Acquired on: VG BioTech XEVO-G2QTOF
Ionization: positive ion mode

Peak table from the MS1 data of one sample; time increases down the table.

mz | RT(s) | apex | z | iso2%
415.285 | 709 | 2.6e2 | - | -
287.158 | 709 | 5.5e2 | - | -
217.105 | 709 | 5.3e2 | - | -
371.320 | 709 | 4.4e2 | - | -
196.068 | 709 | 2.9e2 | - | -
139.912 | 709 | 2.9e2 | - | -
187.131 | 709 | 2.7e2 | - | -
217.108 | 710 | 5.2e2 | - | -
368.303 | 710 | 3.7e2 | - | -
173.082 | 710 | 3.0e2 | - | -
215.127 | 710 | 6.2e2 | - | -
249.207 | 710 | 4.1e2 | - | -
103.955 | 710 | 2.8e2 | - | -
112.087 | 710 | 4.0e2 | - | -
229.145 | 710 | 5.1e2 | - | -
391.286 | 710 | 4.5e2 | - | -
354.287 | 710 | 2.9e2 | - | -
234.019 | 710 | 5.8e2 | - | -
375.216 | 710 | 6.2e2 | - | -
196.064 | 710 | 3.2e2 | - | -
245.119 | 711 | 5.0e2 | - | -
217.110 | 711 | 3.6e2 | - | -
139.915 | 711 | 2.6e2 | - | -
217.105 | 711 | 4.8e2 | - | -
158.098 | 711 | 3.4e2 | - | -
149.023 | 711 | 2.7e2 | - | -
170.100 | 711 | 3.2e2 | - | -
170.093 | 712 | 3.5e2 | - | -
231.098 | 712 | 3.1e2 | - | -
196.063 | 712 | 2.7e2 | - | -
245.115 | 712 | 5.6e2 | - | -
375.210 | 712 | 4.7e2 | - | -
233.077 | 712 | 4.2e2 | - | -
174.125 | 712 | 3.3e2 | - | -
102.128 | 712 | 3.0e2 | - | -
229.138 | 712 | 4.8e2 | - | -
170.096 | 712 | 3.8e2 | - | -
104.107 | 712 | 3.1e2 | - | -
236.167 | 712 | 2.8e2 | - | -
429.234 | 712 | 2.6e2 | - | -
171.150 | 712 | 5.5e2 | - | -
207.159 | 712 | 3.7e2 | - | -
173.079 | 713 | 2.7e2 | - | -
338.342 | 713 | 2.7e2 | - | -
375.217 | 713 | 5.5e2 | - | -
233.079 | 713 | 3.8e2 | - | -
231.103 | 713 | 2.9e2 | - | -
391.280 | 713 | 2.7e2 | - | -
354.282 | 713 | 2.7e2 | - | -
115.088 | 713 | 2.7e2 | - | -
139.915 | 714 | 2.8e2 | - | -
289.143 | 714 | 3.5e2 | - | -
429.236 | 714 | 3.9e2 | - | -
422.308 | 714 | 2.6e2 | - | -
280.250 | 714 | 3.2e2 | - | -
419.320 | 714 | 2.8e2 | - | -
170.098 | 714 | 4.3e2 | - | -
354.290 | 714 | 3.8e2 | - | -
217.104 | 715 | 5.5e2 | - | -
245.116 | 715 | 5.5e2 | - | -
196.064 | 715 | 3.2e2 | - | -
238.204 | 715 | 2.9e2 | - | -
368.306 | 715 | 3.5e2 | - | -
182.192 | 715 | 4.4e2 | - | -
249.208 | 715 | 4.1e2 | - | -
173.079 | 715 | 3.3e2 | - | -
429.241 | 715 | 4.1e2 | - | -
130.159 | 716 | 3.7e2 | - | -
391.291 | 716 | 3.4e2 | - | -
245.121 | 716 | 3.8e2 | - | -
234.019 | 716 | 4.4e2 | - | -
287.162 | 716 | 5.9e2 | - | -
207.162 | 717 | 3.4e2 | - | -
170.096 | 717 | 3.3e2 | - | -
236.168 | 717 | 3.2e2 | - | -
196.063 | 717 | 3.0e2 | - | -
217.112 | 717 | 3.5e2 | - | -
280.249 | 717 | 2.7e2 | - | -
415.285 | 717 | 2.6e2 | - | -
231.101 | 717 | 3.5e2 | - | -
289.147 | 717 | 3.2e2 | - | -
217.102 | 718 | 4.0e2 | - | -
187.126 | 718 | 3.3e2 | - | -
102.128 | 718 | 3.0e2 | - | -
368.304 | 718 | 4.3e2 | - | -
354.282 | 718 | 3.1e2 | - | -
236.026 | 718 | 2.6e2 | - | -
229.144 | 718 | 4.2e2 | - | -
368.311 | 718 | 3.6e2 | - | -
207.163 | 718 | 3.0e2 | - | -
354.291 | 718 | 2.6e2 | - | -
234.020 | 719 | 4.9e2 | - | -
249.206 | 719 | 4.2e2 | - | -
130.161 | 719 | 3.3e2 | - | -
289.140 | 719 | 3.1e2 | - | -
158.098 | 719 | 3.8e2 | - | -
419.314 | 719 | 4.7e2 | - | -
441.303 | 719 | 2.8e2 | - | -
391.287 | 719 | 4.2e2 | - | -
289.147 | 719 | 2.8e2 | - | -
249.210 | 720 | 3.7e2 | - | -
262.184 | 720 | 2.9e2 | - | -
112.087 | 720 | 4.1e2 | - | -
257.139 | 720 | 2.6e2 | - | -
458.280 | 720 | 3.1e2 | - | -
429.238 | 721 | 3.6e2 | - | -
115.087 | 721 | 2.6e2 | - | -
196.064 | 721 | 3.6e2 | - | -
171.153 | 721 | 2.9e2 | - | -
375.215 | 721 | 4.3e2 | - | -
375.208 | 721 | 3.1e2 | 1 | -
245.116 | 722 | 4.1e2 | - | -
207.162 | 722 | 3.3e2 | - | -
233.079 | 722 | 4.5e2 | - | -
368.308 | 722 | 3.4e2 | - | -
457.272 | 722 | 5.6e2 | - | -
441.297 | 722 | 3.7e2 | - | -
187.127 | 722 | 3.6e2 | - | -
375.223 | 722 | 3.5e2 | - | -
149.023 | 722 | 2.8e2 | - | -
196.067 | 722 | 3.8e2 | - | -
251.188 | 722 | 3.2e2 | - | -
182.191 | 723 | 5.4e2 | - | -
173.079 | 723 | 2.7e2 | - | -
158.099 | 723 | 3.2e2 | - | -
359.244 | 723 | 3.2e2 | - | -
170.095 | 723 | 4.8e2 | - | -
174.131 | 723 | 4.0e2 | - | -
289.147 | 723 | 2.9e2 | - | -
102.128 | 723 | 2.8e2 | - | -
266.151 | 724 | 3.6e2 | - | -
234.026 | 724 | 3.5e2 | - | -
429.243 | 724 | 3.0e2 | - | -
245.115 | 724 | 4.1e2 | - | -
112.089 | 724 | 2.9e2 | - | -
130.159 | 724 | 3.3e2 | - | -
340.350 | 724 | 3.3e2 | - | -
104.107 | 724 | 4.3e2 | - | -
419.318 | 724 | 4.1e2 | - | -
234.020 | 724 | 4.1e2 | - | -
457.279 | 724 | 3.1e2 | - | -
102.127 | 724 | 2.7e2 | - | -
359.237 | 724 | 3.4e2 | - | -
249.207 | 725 | 4.4e2 | - | -
170.095 | 725 | 3.6e2 | - | -
368.309 | 725 | 2.7e2 | - | -
287.164 | 725 | 6.0e2 | - | -
233.081 | 725 | 3.4e2 | - | -
187.128 | 725 | 3.3e2 | - | -
139.914 | 725 | 2.6e2 | - | -
174.124 | 726 | 2.8e2 | - | -
217.106 | 726 | 5.6e2 | - | -
245.113 | 726 | 4.7e2 | - | -
391.284 | 726 | 3.1e2 | - | -
104.107 | 726 | 2.9e2 | - | -
130.161 | 726 | 3.2e2 | - | -
287.160 | 726 | 5.9e2 | - | -
207.161 | 726 | 2.8e2 | - | -
368.305 | 727 | 3.6e2 | - | -
289.144 | 727 | 5.1e2 | - | -
429.251 | 727 | 3.6e2 | - | -
354.283 | 727 | 2.8e2 | - | -
158.098 | 727 | 3.6e2 | - | -
130.158 | 728 | 3.7e2 | - | -
339.348 | 728 | 4.1e2 | - | -
705.137 | 728 | 3.0e2 | - | -
705.128 | 728 | 3.2e2 | - | -
139.917 | 728 | 3.1e2 | - | -
196.065 | 728 | 3.0e2 | - | -
170.095 | 728 | 3.7e2 | - | -
182.192 | 728 | 5.3e2 | - | -
171.150 | 729 | 4.3e2 | - | -
375.214 | 729 | 5.4e2 | - | -
368.302 | 729 | 4.8e2 | - | -
699.219 | 729 | 2.7e2 | - | -
104.108 | 729 | 3.2e2 | - | -
173.079 | 729 | 3.0e2 | - | -
234.021 | 729 | 4.1e2 | - | -
684.200 | 729 | 3.7e2 | - | -
170.097 | 729 | 4.7e2 | - | -
217.108 | 729 | 4.8e2 | - | -
171.148 | 730 | 3.4e2 | - | -
339.343 | 730 | 3.6e2 | - | -
207.160 | 730 | 2.6e2 | - | -
231.102 | 730 | 3.4e2 | - | -
102.128 | 730 | 3.4e2 | - | -
368.296 | 730 | 2.7e2 | - | -
251.183 | 730 | 2.6e2 | - | -
174.128 | 730 | 4.9e2 | 1 | -
429.243 | 730 | 4.7e2 | - | -
170.094 | 731 | 4.4e2 | - | -
391.284 | 731 | 3.1e2 | - | -
503.330 | 731 | 2.7e2 | - | -
359.237 | 731 | 3.0e2 | - | -
112.087 | 731 | 4.5e2 | - | -
115.086 | 731 | 3.1e2 | - | -
173.078 | 731 | 3.5e2 | - | -
429.244 | 732 | 4.1e2 | - | -
130.159 | 732 | 3.9e2 | - | -
233.076 | 732 | 2.9e2 | - | -
170.097 | 732 | 3.8e2 | - | -
102.128 | 733 | 3.3e2 | - | -
259.152 | 733 | 3.1e2 | - | -
287.155 | 733 | 2.7e2 | - | -
591.386 | 733 | 3.0e2 | - | -
182.193 | 733 | 4.7e2 | - | -
391.283 | 733 | 3.0e2 | - | -
245.118 | 733 | 5.3e2 | - | -
249.207 | 733 | 3.9e2 | - | -
234.015 | 733 | 3.7e2 | - | -
174.129 | 734 | 4.7e2 | - | -
217.103 | 734 | 4.7e2 | - | -
375.211 | 734 | 4.6e2 | - | -
429.240 | 734 | 3.9e2 | - | -
422.300 | 734 | 2.8e2 | - | -
231.099 | 734 | 3.7e2 | - | -
279.089 | 734 | 4.8e2 | - | -
338.344 | 734 | 4.4e2 | - | -
170.095 | 734 | 4.1e2 | - | -
158.098 | 735 | 2.7e2 | - | -
375.218 | 735 | 5.1e2 | - | -
368.298 | 735 | 3.3e2 | - | -
229.139 | 736 | 4.8e2 | - | -
104.107 | 736 | 3.5e2 | - | -
391.281 | 736 | 4.1e2 | - | -
354.286 | 736 | 3.1e2 | - | -
187.126 | 736 | 2.7e2 | - | -
171.149 | 736 | 5.4e2 | - | -
174.126 | 737 | 3.9e2 | - | -
102.129 | 737 | 3.8e2 | - | -
173.080 | 737 | 2.7e2 | - | -
245.116 | 737 | 5.2e2 | - | -
289.144 | 737 | 3.9e2 | - | -
174.129 | 737 | 5.1e2 | - | -
359.242 | 737 | 3.2e2 | - | -
249.209 | 738 | 2.8e2 | - | -
234.021 | 738 | 3.9e2 | - | -
354.286 | 738 | 3.1e2 | - | -
233.082 | 738 | 3.1e2 | - | -
158.097 | 738 | 3.7e2 | - | -
287.157 | 738 | 3.4e2 | - | -
139.914 | 738 | 2.9e2 | - | -
170.099 | 738 | 3.6e2 | - | -
368.310 | 738 | 3.2e2 | - | -
232.016 | 738 | 3.8e2 | - | -
280.253 | 738 | 3.2e2 | - | -
429.237 | 738 | 4.3e2 | - | -
207.161 | 738 | 3.5e2 | - | -
190.990 | 738 | 3.1e2 | - | -
231.099 | 738 | 3.1e2 | - | -
375.215 | 738 | 5.2e2 | - | -
273.165 | 738 | 5.6e2 | 1 | -
103.956 | 739 | 3.0e2 | - | -
251.187 | 739 | 2.8e2 | - | -
130.158 | 739 | 4.3e2 | - | -
375.210 | 739 | 5.0e2 | - | -
102.127 | 739 | 3.0e2 | - | -
170.097 | 739 | 4.7e2 | - | -
289.142 | 739 | 3.9e2 | - | -
229.139 | 739 | 5.8e2 | - | -
115.088 | 739 | 2.8e2 | - | -
280.096 | 739 | 2.8e2 | - | -
234.017 | 739 | 3.8e2 | - | -
196.063 | 739 | 2.8e2 | - | -
359.244 | 739 | 3.1e2 | - | -
610.172 | 739 | 2.7e2 | - | -
338.344 | 740 | 3.2e2 | - | -
233.078 | 740 | 3.5e2 | - | -
229.147 | 740 | 4.3e2 | - | -
174.128 | 740 | 5.0e2 | - | -
139.914 | 740 | 2.8e2 | - | -
173.079 | 740 | 3.5e2 | - | -
158.096 | 740 | 3.2e2 | - | -
149.026 | 740 | 2.8e2 | - | -
612.190 | 740 | 4.6e2 | - | -
631.110 | 740 | 5.2e2 | - | -
624.187 | 740 | 3.1e2 | - | -
429.237 | 740 | 3.7e2 | - | -
391.289 | 740 | 3.2e2 | - | -
399.316 | 741 | 2.8e2 | - | -
234.016 | 741 | 2.6e2 | - | -
232.016 | 741 | 3.2e2 | - | -
375.215 | 741 | 5.2e2 | - | -
359.240 | 741 | 2.9e2 | - | -
217.108 | 741 | 3.8e2 | - | -
626.201 | 741 | 2.8e2 | - | -
234.018 | 741 | 2.9e2 | - | -
280.097 | 741 | 2.7e2 | - | -
633.117 | 742 | 5.2e2 | 1 | -
625.213 | 742 | 3.4e2 | - | -
625.200 | 742 | 5.5e2 | - | -
626.193 | 742 | 3.9e2 | - | -
368.302 | 742 | 4.2e2 | - | -
289.145 | 742 | 3.2e2 | - | -
280.247 | 742 | 2.9e2 | - | -
331.207 | 742 | 2.8e2 | - | -
217.105 | 742 | 5.7e2 | - | -
130.161 | 742 | 3.4e2 | - | -
301.164 | 742 | 2.9e2 | - | -
612.188 | 742 | 5.4e2 | - | -
174.126 | 742 | 4.4e2 | - | -
632.113 | 742 | 4.4e2 | - | -
233.081 | 743 | 4.8e2 | - | -
359.243 | 743 | 2.7e2 | - | -
280.252 | 743 | 3.6e2 | - | -
182.191 | 743 | 5.5e2 | - | -
625.189 | 743 | 3.4e2 | - | -
233.079 | 743 | 3.9e2 | - | -
626.196 | 743 | 3.2e2 | - | -
104.108 | 743 | 2.7e2 | - | -
289.141 | 744 | 3.5e2 | - | -
173.080 | 744 | 2.8e2 | - | -
422.299 | 744 | 2.6e2 | - | -
359.240 | 744 | 3.3e2 | - | -
429.234 | 744 | 3.9e2 | - | -
236.172 | 744 | 3.2e2 | - | -
102.128 | 744 | 3.0e2 | - | -
245.116 | 745 | 6.1e2 | - | -
375.211 | 745 | 3.8e2 | - | -
158.098 | 745 | 3.2e2 | - | -
182.197 | 745 | 2.7e2 | - | -
139.915 | 745 | 2.8e2 | - | -
217.107 | 745 | 6.1e2 | - | -
130.160 | 745 | 3.1e2 | - | -
171.153 | 746 | 3.2e2 | - | -
232.015 | 746 | 4.6e2 | - | -
234.018 | 746 | 3.8e2 | - | -
245.114 | 746 | 5.6e2 | - | -
207.159 | 746 | 2.9e2 | - | -
124.087 | 746 | 2.6e2 | - | -
171.149 | 746 | 5.0e2 | - | -
217.103 | 746 | 3.9e2 | - | -
170.095 | 746 | 3.2e2 | - | -
331.207 | 747 | 3.0e2 | - | -
236.170 | 747 | 3.0e2 | - | -
409.269 | 747 | 2.7e2 | - | -
158.096 | 747 | 3.4e2 | - | -
217.107 | 747 | 5.9e2 | - | -
429.242 | 747 | 5.0e2 | - | -
144.074 | 747 | 2.7e2 | - | -
182.191 | 747 | 5.6e2 | - | -
170.097 | 747 | 3.1e2 | - | -
173.078 | 748 | 4.1e2 | - | -
391.278 | 748 | 3.4e2 | - | -
280.096 | 748 | 3.2e2 | - | -
429.235 | 748 | 4.4e2 | - | -
233.081 | 748 | 3.5e2 | - | -
234.019 | 748 | 3.5e2 | - | -
217.105 | 748 | 5.1e2 | - | -
232.013 | 748 | 3.0e2 | - | -
173.082 | 748 | 2.8e2 | - | -
130.158 | 748 | 3.7e2 | - | -
391.285 | 748 | 3.8e2 | - | -
170.097 | 749 | 3.4e2 | - | -
249.207 | 749 | 4.2e2 | - | -
289.139 | 749 | 2.9e2 | - | -
170.094 | 749 | 2.7e2 | - | -
139.915 | 749 | 3.4e2 | - | -
234.012 | 749 | 2.8e2 | - | -
231.099 | 749 | 3.9e2 | - | -
249.211 | 749 | 3.6e2 | - | -
338.339 | 749 | 3.3e2 | - | -
149.023 | 749 | 2.9e2 | - | -
354.289 | 749 | 3.7e2 | - | -
112.087 | 750 | 3.4e2 | - | -
375.208 | 750 | 3.8e2 | - | -
170.101 | 750 | 3.4e2 | - | -
158.097 | 750 | 3.8e2 | - | -
289.145 | 750 | 3.1e2 | - | -
207.160 | 750 | 3.7e2 | - | -
280.247 | 750 | 3.2e2 | - | -
249.202 | 750 | 2.8e2 | - | -
422.299 | 750 | 2.7e2 | 1 | -
170.097 | 751 | 4.7e2 | - | -
187.129 | 751 | 3.2e2 | - | -
391.292 | 751 | 2.7e2 | - | -
375.217 | 751 | 5.9e2 | - | -
139.916 | 751 | 3.2e2 | - | -
199.181 | 751 | 2.9e2 | - | -
171.147 | 751 | 4.2e2 | - | -
196.064 | 751 | 3.2e2 | - | -
229.140 | 751 | 5.5e2 | - | -
391.285 | 751 | 3.9e2 | - | -
173.076 | 751 | 3.1e2 | - | -
289.146 | 752 | 2.8e2 | - | -
249.210 | 752 | 2.9e2 | - | -
245.113 | 752 | 6.1e2 | - | -
102.089 | 752 | 2.8e2 | - | -
182.195 | 752 | 3.4e2 | - | -
215.125 | 752 | 5.7e2 | - | -
368.298 | 753 | 3.9e2 | - | -
359.237 | 753 | 2.8e2 | - | -
112.087 | 753 | 4.4e2 | - | -
171.150 | 753 | 4.4e2 | - | -
231.102 | 753 | 3.9e2 | - | -
173.077 | 753 | 3.7e2 | - | -
234.019 | 753 | 4.2e2 | - | -
130.162 | 753 | 3.1e2 | - | -
158.100 | 753 | 3.0e2 | - | -
190.986 | 753 | 2.9e2 | - | -
